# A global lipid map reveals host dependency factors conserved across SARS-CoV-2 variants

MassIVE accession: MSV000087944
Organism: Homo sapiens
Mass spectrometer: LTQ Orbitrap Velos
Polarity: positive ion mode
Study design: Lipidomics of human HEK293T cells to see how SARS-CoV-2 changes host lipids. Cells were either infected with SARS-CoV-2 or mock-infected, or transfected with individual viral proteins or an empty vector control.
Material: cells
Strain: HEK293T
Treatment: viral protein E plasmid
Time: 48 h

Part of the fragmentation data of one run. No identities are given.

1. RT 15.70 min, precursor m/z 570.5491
top (>50%): 272.2841. high (15-50%): 225.1631, 254.2539. mid (4-15%): 328.3463, 496.5594, 135.0522, 149.0832, 123.1359, 121.1184, 137.0537.

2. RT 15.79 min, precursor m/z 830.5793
top (>50%): 743.5425. high (15-50%): 570.7026, 812.8839, 744.2637, 772.6705, 771.5842. mid (4-15%): 645.7322, 628.5544, 748.3726, 745.6937.

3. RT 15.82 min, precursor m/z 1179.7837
top (>50%): 1161.9431, 874.6445, 747.8427, 826.3705, 592.0450, 918.6833, 659.3293, 1124.6538, 827.0101, 1128.1904.

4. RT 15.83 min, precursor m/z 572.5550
top (>50%): 273.3171, 272.3144. high (15-50%): 225.1796, 226.2239, 274.3431, 254.3208. mid (4-15%): 497.5921, 329.3564, 498.6864, 135.0680.

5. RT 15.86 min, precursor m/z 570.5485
top (>50%): 272.2890. high (15-50%): 225.1439, 496.5463. mid (4-15%): 328.3481, 135.0321, 149.1314, 570.5518, 271.3224. low (<4%): 137.1352, 121.0585.

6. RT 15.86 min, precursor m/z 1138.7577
top (>50%): 563.2284, 731.4167, 675.3541, 619.2913, 219.1748. high (15-50%): 787.4799, 843.5396. mid (4-15%): 874.5427, 415.1761, 471.2389.

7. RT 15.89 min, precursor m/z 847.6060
top (>50%): 789.5577, 282.9896. high (15-50%): 283.9608, 772.5588, 830.4913, 284.9577, 829.2292, 811.5416, 750.5380. mid (4-15%): 487.4016.

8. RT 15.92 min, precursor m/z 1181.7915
top (>50%): 1163.5264, 874.5986, 875.5676, 551.0634. high (15-50%): 757.5245, 867.9055, 449.4713, 1039.4047, 785.8466, 1121.7104.

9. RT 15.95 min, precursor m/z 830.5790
top (>50%): 743.4628, 772.6276. high (15-50%): 570.5543. mid (4-15%): 588.3358, 565.7062, 793.7712, 771.4271, 266.0461, 631.9996, 770.4721.

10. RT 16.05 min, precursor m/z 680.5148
top (>50%): 184.0739. high (15-50%): 185.0774, 186.0783. low (<4%): 184.0976.

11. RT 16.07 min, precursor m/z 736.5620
top (>50%): 595.4846. mid (4-15%): 718.5778, 678.6489, 184.0054, 311.3557. low (<4%): 340.3914, 719.6252, 736.5717, 677.5280, 551.7763.

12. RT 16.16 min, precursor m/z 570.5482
top (>50%): 272.3015. high (15-50%): 225.1693, 254.2928. mid (4-15%): 496.5313, 328.4030, 135.0831, 149.0237, 123.0946, 137.1088, 121.0660.

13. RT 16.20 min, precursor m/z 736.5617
top (>50%): 595.4445, 718.6199, 184.0029. high (15-50%): 678.6584, 719.5371. mid (4-15%): 551.4340, 677.8802, 563.5193, 549.5810, 722.0473.

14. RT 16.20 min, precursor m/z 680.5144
top (>50%): 184.0739. high (15-50%): 185.0775. mid (4-15%): 186.0782. low (<4%): 184.0497.

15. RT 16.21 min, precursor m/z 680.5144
top (>50%): 184.0619. high (15-50%): 185.0625. mid (4-15%): 186.0501, 662.4662. low (<4%): 663.5340.

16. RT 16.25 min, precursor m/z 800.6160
top (>50%): 712.4897, 713.4938, 617.4511. high (15-50%): 146.9822, 460.2525, 184.0743, 461.2600. mid (4-15%): 470.2615, 459.2525, 595.4741.

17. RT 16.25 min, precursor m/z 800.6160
top (>50%): 712.5071, 741.4695, 713.4969. high (15-50%): 460.2458. mid (4-15%): 461.2425, 617.5357, 740.6678, 459.2518, 570.5526, 781.5217.

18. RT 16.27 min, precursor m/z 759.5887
top (>50%): 700.6898. high (15-50%): 741.7374, 701.7446, 340.4017, 576.5362, 447.4180, 552.6549, 574.6333, 702.5043, 641.8259.

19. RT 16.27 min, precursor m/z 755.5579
top (>50%): 184.0738, 570.5488. mid (4-15%): 185.0779, 272.2969, 95.0856, 225.2223. low (<4%): 359.3291, 346.3333, 125.0000, 299.2579.

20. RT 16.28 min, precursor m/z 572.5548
top (>50%): 273.3259, 272.3094, 225.1633. high (15-50%): 274.3310, 255.3209, 497.5656, 135.1210, 329.3870. mid (4-15%): 498.5591, 328.3029.

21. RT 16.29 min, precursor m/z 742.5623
top (>50%): 184.0986. high (15-50%): 683.5153. mid (4-15%): 570.6134, 618.5735, 684.7192, 682.8495, 571.5565. low (<4%): 687.1080, 476.5561, 379.3226.

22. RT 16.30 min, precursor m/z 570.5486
top (>50%): 272.2985. high (15-50%): 225.2201. mid (4-15%): 135.0892, 496.5857, 123.1433, 121.0247, 207.2039. low (<4%): 158.1617, 163.1591, 172.1828.

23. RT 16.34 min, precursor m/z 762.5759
top (>50%): 184.0741. high (15-50%): 195.0036. mid (4-15%): 103.0824, 208.1718, 229.2224, 357.3501, 729.6960, 152.8627, 362.9034, 688.2466.

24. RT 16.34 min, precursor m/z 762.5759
top (>50%): 704.6129. high (15-50%): 577.6132, 621.5201, 184.0972, 590.5400, 522.4100. mid (4-15%): 744.7639, 195.1367, 563.5780, 703.4603.

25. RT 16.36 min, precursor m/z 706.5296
top (>50%): 184.0739. high (15-50%): 185.0775. mid (4-15%): 186.0784.

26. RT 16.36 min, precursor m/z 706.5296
top (>50%): 183.9911. high (15-50%): 185.0065. mid (4-15%): 186.0091.

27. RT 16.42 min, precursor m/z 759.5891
top (>50%): 700.6324, 716.4704, 701.6751, 699.5436, 741.6837. high (15-50%): 573.6246, 635.7288, 282.1090, 184.0972, 741.0801.

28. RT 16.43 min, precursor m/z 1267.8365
top (>50%): 1211.9705, 1211.1532, 1191.9385. high (15-50%): 1210.3826, 1207.6827, 1079.6851. mid (4-15%): 899.9898, 949.7745, 1135.7693, 1189.4574.

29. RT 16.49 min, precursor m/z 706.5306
top (>50%): 184.0740. high (15-50%): 185.0776. mid (4-15%): 186.0784.

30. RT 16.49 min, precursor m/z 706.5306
top (>50%): 184.0645. high (15-50%): 185.0692. mid (4-15%): 186.1093.

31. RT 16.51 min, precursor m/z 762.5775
top (>50%): 184.0739. mid (4-15%): 621.4930, 579.4915, 337.2758, 353.8135, 632.2645, 456.4146, 554.9993, 431.5272, 95.0861.

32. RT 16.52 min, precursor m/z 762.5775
top (>50%): 621.4788. high (15-50%): 183.9961. mid (4-15%): 577.4988, 703.3336, 704.5114, 731.9203, 550.3007. low (<4%): 563.6212, 744.6901, 575.6665.

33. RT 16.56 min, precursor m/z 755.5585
top (>50%): 184.0738. high (15-50%): 570.5480. mid (4-15%): 185.0779. low (<4%): 272.2979.

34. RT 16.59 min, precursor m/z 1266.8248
top (>50%): 1211.9727, 842.6590, 1177.2059. high (15-50%): 913.5395, 1190.1572, 1249.8009, 1191.9469, 1079.5027, 984.9632, 874.8098.

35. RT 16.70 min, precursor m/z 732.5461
top (>50%): 184.0685. high (15-50%): 185.0785. mid (4-15%): 186.0679.

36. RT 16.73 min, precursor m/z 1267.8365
top (>50%): 1041.6147. high (15-50%): 1211.9445, 1136.0460, 1153.8107, 1191.1758, 634.3169, 752.8224, 1097.8555, 731.6796, 921.6279.

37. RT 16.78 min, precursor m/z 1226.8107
top (>50%): 1153.7241, 1097.5225. high (15-50%): 1041.4464, 1152.9733. mid (4-15%): 985.4841, 931.6531, 1096.0503, 1152.0684. low (<4%): 875.5599, 1039.9733.

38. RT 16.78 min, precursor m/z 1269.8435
top (>50%): 986.6010, 1043.0734, 1041.2930, 1099.8453, 1098.6255. high (15-50%): 985.7454, 1097.5713, 929.5897, 1042.3165, 1155.6483.

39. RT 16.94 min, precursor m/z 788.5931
top (>50%): 730.7251. high (15-50%): 647.6299, 603.6157, 729.5493, 184.1094, 577.7167. mid (4-15%): 610.5776, 770.8651, 769.9659, 771.7581.

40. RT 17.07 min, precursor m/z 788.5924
top (>50%): 730.6058, 647.6392. high (15-50%): 603.6128, 184.1349, 729.8198. mid (4-15%): 770.5558, 728.8734, 575.4955, 550.5222, 745.7474.

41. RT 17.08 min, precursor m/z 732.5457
top (>50%): 183.9985. high (15-50%): 185.0120. mid (4-15%): 186.0204.

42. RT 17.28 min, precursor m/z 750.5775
top (>50%): 692.5733, 609.4841. high (15-50%): 184.0974. mid (4-15%): 732.5800, 497.3516, 390.0624, 439.2654, 691.4601, 498.2422, 392.4669.

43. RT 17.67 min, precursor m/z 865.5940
top (>50%): 680.7213. high (15-50%): 680.0441. mid (4-15%): 780.7375, 727.7916, 678.7773, 807.7667, 783.5715, 806.5719, 805.7008. low (<4%): 610.8458.

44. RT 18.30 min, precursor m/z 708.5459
top (>50%): 184.0738. high (15-50%): 185.0773. mid (4-15%): 186.0781.

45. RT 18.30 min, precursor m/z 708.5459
top (>50%): 184.0266. high (15-50%): 185.0450. mid (4-15%): 186.0392.

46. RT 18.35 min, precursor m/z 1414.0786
top (>50%): 707.5540, 706.5156. high (15-50%): 708.5247. mid (4-15%): 721.5215, 722.6141, 720.5157, 890.6400, 1355.0955, 891.6663. low (<4%): 889.6760.

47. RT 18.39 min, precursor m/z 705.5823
top (>50%): 184.0737. high (15-50%): 185.0776. mid (4-15%): 186.0782. low (<4%): 364.7331, 236.1633.

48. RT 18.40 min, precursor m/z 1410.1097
top (>50%): 890.6719, 889.7482, 706.5707, 707.6066, 704.6339, 703.5902. high (15-50%): 889.1335. mid (4-15%): 721.6166, 720.6431. low (<4%): 717.6483.

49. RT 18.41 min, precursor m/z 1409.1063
top (>50%): 889.6256, 706.6075, 703.5991. mid (4-15%): 888.4460, 705.8518, 720.5504. low (<4%): 717.6189, 707.2639, 685.6884, 886.6752.

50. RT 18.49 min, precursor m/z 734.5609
top (>50%): 184.0493. high (15-50%): 185.0790. mid (4-15%): 186.0813.

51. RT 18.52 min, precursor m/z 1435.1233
top (>50%): 915.6276, 732.4929, 703.5077. high (15-50%): 914.9967. mid (4-15%): 746.5352. low (<4%): 914.0417, 685.6172, 733.1751, 717.6512, 729.6122.

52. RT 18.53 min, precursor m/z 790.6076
top (>50%): 649.5377. high (15-50%): 184.0276, 732.5652, 605.5409, 610.6758. mid (4-15%): 604.6801, 591.6323, 603.7207, 628.6379, 731.4794.

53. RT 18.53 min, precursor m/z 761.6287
top (>50%): 184.0735. mid (4-15%): 185.0768, 406.1685, 186.0780, 411.8856, 312.2741, 266.9341, 155.1079, 135.0660, 390.8634.

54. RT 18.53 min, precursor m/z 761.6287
top (>50%): 184.0129, 702.6710, 576.6851, 719.6832, 743.7287. high (15-50%): 620.7468, 703.6499, 487.7203, 621.6633, 592.4702.

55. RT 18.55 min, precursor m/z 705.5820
top (>50%): 184.0738. high (15-50%): 185.0774. mid (4-15%): 186.0783.

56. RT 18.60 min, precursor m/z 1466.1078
top (>50%): 733.6079, 732.6055, 734.6079. high (15-50%): 747.6327. mid (4-15%): 746.5757, 748.6633, 1406.9659, 916.7084. low (<4%): 917.7319, 915.6805.

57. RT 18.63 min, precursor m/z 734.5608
top (>50%): 184.0604. high (15-50%): 185.0809. mid (4-15%): 186.0728.

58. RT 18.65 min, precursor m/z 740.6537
top (>50%): 184.0449. high (15-50%): 185.0652. mid (4-15%): 722.7356, 186.0574, 599.5035. low (<4%): 721.8078, 681.5546.

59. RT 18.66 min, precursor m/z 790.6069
top (>50%): 732.5237, 184.0329. high (15-50%): 649.6039. mid (4-15%): 524.3364, 605.5919, 604.4972, 733.2571. low (<4%): 591.5181, 650.3884.

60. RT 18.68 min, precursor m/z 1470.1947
top (>50%): 916.6123, 733.5422, 917.6091, 739.6644. high (15-50%): 915.5317, 734.5623, 732.4970, 740.6212, 738.6819. mid (4-15%): 747.5500.

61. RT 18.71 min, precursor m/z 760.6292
top (>50%): 184.0738, 577.5645. high (15-50%): 701.5572, 185.0774. mid (4-15%): 146.9822, 186.0781. low (<4%): 760.6321.

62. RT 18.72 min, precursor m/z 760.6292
top (>50%): 701.5013, 702.1221. high (15-50%): 184.0304. mid (4-15%): 185.0472, 577.5978.

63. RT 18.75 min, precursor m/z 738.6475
top (>50%): 184.0932. high (15-50%): 185.1122. mid (4-15%): 721.7615.

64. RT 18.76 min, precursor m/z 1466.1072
top (>50%): 733.6340, 732.6273, 734.6108. high (15-50%): 747.6754. mid (4-15%): 748.7346, 746.6786, 916.8118, 1407.1980. low (<4%): 915.7601, 917.8745.

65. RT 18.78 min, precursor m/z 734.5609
top (>50%): 184.0574. high (15-50%): 185.0607. mid (4-15%): 186.1368. low (<4%): 482.4369.

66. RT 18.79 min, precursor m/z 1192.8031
top (>50%): 1063.5376, 1119.7383, 1007.6461, 1045.7650. high (15-50%): 989.7302, 1101.7954, 1118.8285, 1006.8137, 897.6175, 1062.4956.

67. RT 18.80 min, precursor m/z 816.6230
top (>50%): 758.5153. high (15-50%): 675.5859. mid (4-15%): 631.6053, 630.6226, 756.6680. low (<4%): 183.9282, 695.6616, 808.1560.

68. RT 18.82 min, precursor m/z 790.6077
top (>50%): 649.5903. high (15-50%): 732.6104. mid (4-15%): 605.6135, 184.0657, 731.6337. low (<4%): 730.5550, 604.9443, 648.3987.

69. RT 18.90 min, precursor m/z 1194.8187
top (>50%): 784.9922, 840.9910, 729.3071, 731.5392. high (15-50%): 675.4944, 897.1580, 619.4251, 563.3503, 727.9562. mid (4-15%): 787.4924.

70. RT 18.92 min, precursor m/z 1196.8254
top (>50%): 564.2319, 732.4212, 563.2296, 620.2957, 676.3575, 219.1747, 733.4236. high (15-50%): 565.2359, 677.3612, 619.2933.

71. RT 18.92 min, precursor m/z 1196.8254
top (>50%): 786.2225, 842.3922, 730.1826, 731.3204, 841.5314, 732.4567, 898.3748, 785.3521. high (15-50%): 676.3882, 787.2559.

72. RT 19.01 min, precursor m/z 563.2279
top (>50%): 457.2087. high (15-50%): 249.0793, 231.1062, 397.1521, 159.0686, 201.0418, 149.0401, 213.0850, 379.1443, 415.1966.

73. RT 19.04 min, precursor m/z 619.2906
top (>50%): 457.1934. high (15-50%): 205.0898, 513.2478, 249.0844, 231.0711, 397.1665, 453.2090. mid (4-15%): 163.0691, 563.2298, 149.0088.

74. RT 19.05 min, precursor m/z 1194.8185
top (>50%): 785.0927, 841.1064, 731.4296, 729.2342. high (15-50%): 897.1073, 675.3398, 619.3084, 563.2239, 728.3094. mid (4-15%): 787.4965.

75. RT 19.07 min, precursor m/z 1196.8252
top (>50%): 564.2310, 733.4210, 219.1746, 563.2304, 676.3589, 732.4199, 677.3605, 565.2369. high (15-50%): 620.2961, 901.6151.

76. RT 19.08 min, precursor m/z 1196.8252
top (>50%): 786.3037, 842.4037, 730.3931, 841.2949, 785.2904, 732.5192, 729.5241, 731.4225. high (15-50%): 787.3777, 676.4685.

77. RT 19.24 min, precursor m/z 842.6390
top (>50%): 784.6426. high (15-50%): 657.6345, 784.0038. mid (4-15%): 701.6325. low (<4%): 655.6073, 782.7338, 656.6506, 824.7812.

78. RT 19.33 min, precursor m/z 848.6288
top (>50%): 790.6082. high (15-50%): 789.4200, 780.6852. mid (4-15%): 564.3161, 747.6031, 605.6398, 566.2689, 565.2629. low (<4%): 807.6988, 748.6454.

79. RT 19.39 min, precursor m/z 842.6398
top (>50%): 659.5026, 184.0741, 146.9824, 760.4891. high (15-50%): 637.5193. mid (4-15%): 657.5781, 783.4905, 415.3218, 701.5501, 93.0696.

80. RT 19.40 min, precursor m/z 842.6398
top (>50%): 783.5659, 784.6523, 701.6126. high (15-50%): 657.7484, 760.5593. mid (4-15%): 782.6771, 659.6015, 656.6595. low (<4%): 741.6100, 643.8168.

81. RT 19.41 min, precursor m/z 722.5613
top (>50%): 184.0738. high (15-50%): 185.0774. mid (4-15%): 186.0782, 722.5562. low (<4%): 184.0985.

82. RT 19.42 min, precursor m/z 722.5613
top (>50%): 184.0333. high (15-50%): 185.0492. mid (4-15%): 186.0238, 598.5571. low (<4%): 705.4975.

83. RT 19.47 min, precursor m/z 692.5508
top (>50%): 184.0738. high (15-50%): 185.0774. mid (4-15%): 692.5544, 186.0783.

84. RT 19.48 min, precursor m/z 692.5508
top (>50%): 184.0468. high (15-50%): 185.0394. mid (4-15%): 186.0703, 451.3751. low (<4%): 452.4667, 481.5222.

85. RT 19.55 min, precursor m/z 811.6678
top (>50%): 753.5133. high (15-50%): 714.6699, 528.2776. mid (4-15%): 184.0120, 208.0080, 725.5128, 626.5800, 529.3941, 506.2735, 185.0821.

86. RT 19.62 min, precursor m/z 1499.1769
top (>50%): 746.5450, 753.6352. mid (4-15%): 760.5856, 767.6483, 752.6967, 1440.1350, 936.6155. low (<4%): 929.7148, 747.5669, 766.9447.

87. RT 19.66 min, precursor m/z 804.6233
top (>50%): 605.5271, 746.5692. high (15-50%): 619.6336, 663.5753, 631.6332. mid (4-15%): 184.0511, 745.7573, 761.4124, 606.1713. low (<4%): 504.3894.

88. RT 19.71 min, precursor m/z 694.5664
top (>50%): 184.0739. high (15-50%): 185.0774. mid (4-15%): 186.0783.

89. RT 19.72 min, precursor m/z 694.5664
top (>50%): 184.0889. high (15-50%): 185.0874, 186.0987.

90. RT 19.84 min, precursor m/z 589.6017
top (>50%): 531.5264, 513.6205. high (15-50%): 343.2626, 535.4389, 468.4403. mid (4-15%): 533.1552, 543.4495, 205.1870, 572.7128, 571.7378.

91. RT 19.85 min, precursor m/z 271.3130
top (>50%): 211.2600, 109.1195, 107.1376, 123.1557, 100.0900, 229.2679, 117.1059. high (15-50%): 68.0413, 113.1432, 228.2571.

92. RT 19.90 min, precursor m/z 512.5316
top (>50%): 270.3071. high (15-50%): 288.3176, 512.5331. mid (4-15%): 289.3238, 258.3071, 271.3124, 494.5248. low (<4%): 242.2499, 495.5318.

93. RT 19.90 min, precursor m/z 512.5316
top (>50%): 271.3160, 495.5611, 289.3413. high (15-50%): 270.3265, 494.5968. mid (4-15%): 288.3374, 482.5827, 493.5974.

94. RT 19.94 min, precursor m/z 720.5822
top (>50%): 184.0269. high (15-50%): 185.0339. mid (4-15%): 186.0515. low (<4%): 677.5626.

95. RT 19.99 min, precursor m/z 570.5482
top (>50%): 225.2168. high (15-50%): 135.1484. mid (4-15%): 149.1558, 207.2105, 123.1136, 158.2082, 514.7332, 223.1935. low (<4%): 150.1836, 209.2392.

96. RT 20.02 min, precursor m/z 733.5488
top (>50%): 164.0088, 570.5490, 592.5310, 120.9665. high (15-50%): 690.5077. mid (4-15%): 184.0739, 448.2827, 145.9981, 733.5496. low (<4%): 272.2976.

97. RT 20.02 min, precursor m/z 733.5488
top (>50%): 690.7553. high (15-50%): 592.6060. mid (4-15%): 690.0541, 163.9942. low (<4%): 610.6328, 570.6255.

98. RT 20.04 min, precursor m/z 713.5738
top (>50%): 572.6247. high (15-50%): 571.7361. mid (4-15%): 570.6166. low (<4%): 573.3542.

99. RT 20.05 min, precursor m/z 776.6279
top (>50%): 391.2736, 390.2780, 392.2773. high (15-50%): 386.2923, 758.5809, 385.3134, 387.3582. mid (4-15%): 591.5181, 717.5901, 635.5431.

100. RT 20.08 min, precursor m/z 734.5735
top (>50%): 184.0050. high (15-50%): 691.3978, 692.4853, 184.9964. mid (4-15%): 593.5144, 594.5287, 611.4964. low (<4%): 163.9652.
